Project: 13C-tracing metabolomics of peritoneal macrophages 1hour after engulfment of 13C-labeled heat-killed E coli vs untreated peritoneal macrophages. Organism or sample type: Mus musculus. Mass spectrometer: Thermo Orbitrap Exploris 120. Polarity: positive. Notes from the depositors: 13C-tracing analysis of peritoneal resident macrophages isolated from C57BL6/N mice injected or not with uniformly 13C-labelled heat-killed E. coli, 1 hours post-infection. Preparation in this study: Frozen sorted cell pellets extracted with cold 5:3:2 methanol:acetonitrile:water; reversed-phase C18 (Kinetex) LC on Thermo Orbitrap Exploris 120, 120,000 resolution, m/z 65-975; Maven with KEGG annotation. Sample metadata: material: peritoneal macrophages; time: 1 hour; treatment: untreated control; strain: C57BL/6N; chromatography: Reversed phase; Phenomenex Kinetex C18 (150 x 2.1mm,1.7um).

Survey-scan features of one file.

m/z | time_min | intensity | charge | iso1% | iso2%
685.902 | 2.38 | 1.3e5 | 2 | 78 | -
423.332 | 2.38 | 1.0e5 | - | - | -
549.342 | 2.38 | 9.7e4 | 2 | 90 | -
149.023 | 2.38 | 5.4e5 | - | - | -
663.889 | 2.38 | 1.8e5 | 2 | 63 | -
612.181 | 2.38 | 1.5e5 | - | - | -
468.390 | 2.38 | 1.5e5 | - | - | -
258.243 | 2.38 | 1.0e5 | - | - | -
548.852 | 2.38 | 9.2e4 | - | - | -
816.704 | 2.38 | 7.2e4 | - | - | -
367.167 | 2.38 | 7.2e4 | - | - | -
444.291 | 2.38 | 7.2e4 | - | - | -
748.581 | 2.38 | 6.9e4 | - | - | -
793.559 | 2.38 | 6.3e4 | - | - | -
396.332 | 2.38 | 1.0e6 | 1 | 21 | -
524.852 | 2.38 | 3.6e5 | 2 | 49 | -
776.560 | 2.38 | 3.1e5 | - | - | -
522.374 | 2.38 | 3.0e5 | 2 | 58 | -
641.876 | 2.38 | 2.2e5 | 2 | 77 | -
593.442 | 2.38 | 2.0e5 | 2 | 53 | -
205.086 | 2.38 | 1.7e5 | - | - | -
639.398 | 2.38 | 1.6e5 | 2 | 64 | -
379.305 | 2.38 | 1.5e5 | - | - | -
527.330 | 2.38 | 1.3e5 | 2 | 87 | -
598.398 | 2.38 | 1.2e5 | 2 | 72 | -
112.520 | 2.38 | 9.1e4 | - | - | -
291.229 | 2.38 | 8.7e4 | - | - | -
269.248 | 2.38 | 8.5e4 | - | - | -
546.374 | 2.38 | 7.3e4 | - | - | -
391.333 | 2.38 | 5.8e4 | - | - | -
352.306 | 2.39 | 6.4e5 | 1 | 18 | -
500.361 | 2.39 | 3.3e5 | 2 | 47 | -
595.920 | 2.39 | 2.4e5 | 2 | 68 | -
504.826 | 2.39 | 1.9e5 | - | - | -
424.363 | 2.39 | 1.7e5 | - | - | -
502.348 | 2.39 | 1.6e5 | - | - | -
526.839 | 2.39 | 1.2e5 | - | - | -
617.385 | 2.39 | 1.1e5 | 2 | 77 | -
717.527 | 2.39 | 1.1e5 | - | - | -
506.288 | 2.39 | 9.9e4 | - | - | -
524.361 | 2.39 | 9.4e4 | - | - | -
67.042 | 2.39 | 9.1e4 | - | - | -
622.340 | 2.39 | 8.6e4 | 2 | 87 | -
529.317 | 2.39 | 8.6e4 | - | - | -
255.232 | 2.39 | 6.4e4 | - | - | -
124.087 | 2.39 | 1.1e6 | - | - | -
113.071 | 2.39 | 8.2e5 | - | - | -
111.092 | 2.39 | 7.8e5 | - | - | -
101.071 | 2.39 | 7.2e5 | - | - | -
502.839 | 2.39 | 4.7e5 | 2 | 63 | -
153.113 | 2.39 | 4.2e5 | - | - | -
335.279 | 2.39 | 3.5e5 | - | - | -
505.316 | 2.39 | 2.4e5 | 2 | 50 | -
165.113 | 2.39 | 2.1e5 | - | - | -
336.311 | 2.39 | 1.7e5 | - | - | -
619.863 | 2.39 | 1.7e5 | 2 | 95 | -
380.337 | 2.39 | 1.6e5 | - | - | -
600.327 | 2.39 | 9.3e4 | - | - | -
339.208 | 2.39 | 7.6e4 | - | - | -
110.071 | 2.40 | 1.0e6 | - | - | -
308.280 | 2.40 | 4.4e5 | 1 | 15 | -
291.253 | 2.40 | 4.2e5 | 1 | 19 | -
478.348 | 2.40 | 3.6e5 | 2 | 60 | -
483.303 | 2.40 | 2.7e5 | 2 | 46 | -
74.060 | 2.40 | 2.6e5 | - | - | -
597.849 | 2.40 | 1.7e5 | 2 | 93 | -
595.371 | 2.40 | 1.3e5 | 2 | 79 | -
96.068 | 2.40 | 6.6e4 | - | - | -
480.826 | 2.40 | 5.9e5 | 2 | 53 | -
343.148 | 2.40 | 3.2e5 | - | - | -
482.813 | 2.40 | 2.6e5 | 2 | 51 | -
321.167 | 2.40 | 2.4e5 | - | - | -
110.522 | 2.40 | 1.6e5 | - | - | -
269.209 | 2.40 | 1.6e5 | - | - | -
480.335 | 2.40 | 1.3e5 | 2 | 58 | -
342.278 | 2.40 | 5.9e4 | - | - | -
458.813 | 2.41 | 6.5e5 | 2 | 46 | -
456.335 | 2.41 | 3.8e5 | 2 | 41 | -
461.290 | 2.41 | 2.8e5 | 2 | 49 | -
575.836 | 2.41 | 1.7e5 | 2 | 56 | -
463.277 | 2.41 | 1.7e5 | 2 | 40 | -
485.290 | 2.41 | 1.3e5 | 2 | 52 | -
712.490 | 2.41 | 6.8e4 | - | - | -
460.799 | 2.41 | 2.5e5 | 2 | 67 | -
441.264 | 2.41 | 1.5e5 | 2 | 44 | -
553.823 | 2.41 | 1.3e5 | 2 | 69 | -
859.540 | 2.41 | 1.1e5 | 1 | 75 | -
573.358 | 2.41 | 9.4e4 | - | - | -
798.541 | 2.41 | 8.9e4 | - | - | -
556.301 | 2.41 | 7.4e4 | - | - | -
385.256 | 2.41 | 7.1e4 | - | - | -
473.309 | 2.41 | 7.1e4 | - | - | -
898.610 | 2.41 | 6.7e4 | - | - | -
429.282 | 2.41 | 6.3e4 | - | - | -
436.799 | 2.42 | 5.3e5 | 2 | 48 | -
740.523 | 2.42 | 3.4e5 | 1 | 43 | -
439.277 | 2.42 | 2.6e5 | 2 | 47 | -
434.322 | 2.42 | 2.4e5 | 2 | 46 | -
235.169 | 2.42 | 1.8e5 | - | - | -
850.610 | 2.42 | 1.1e5 | - | - | -
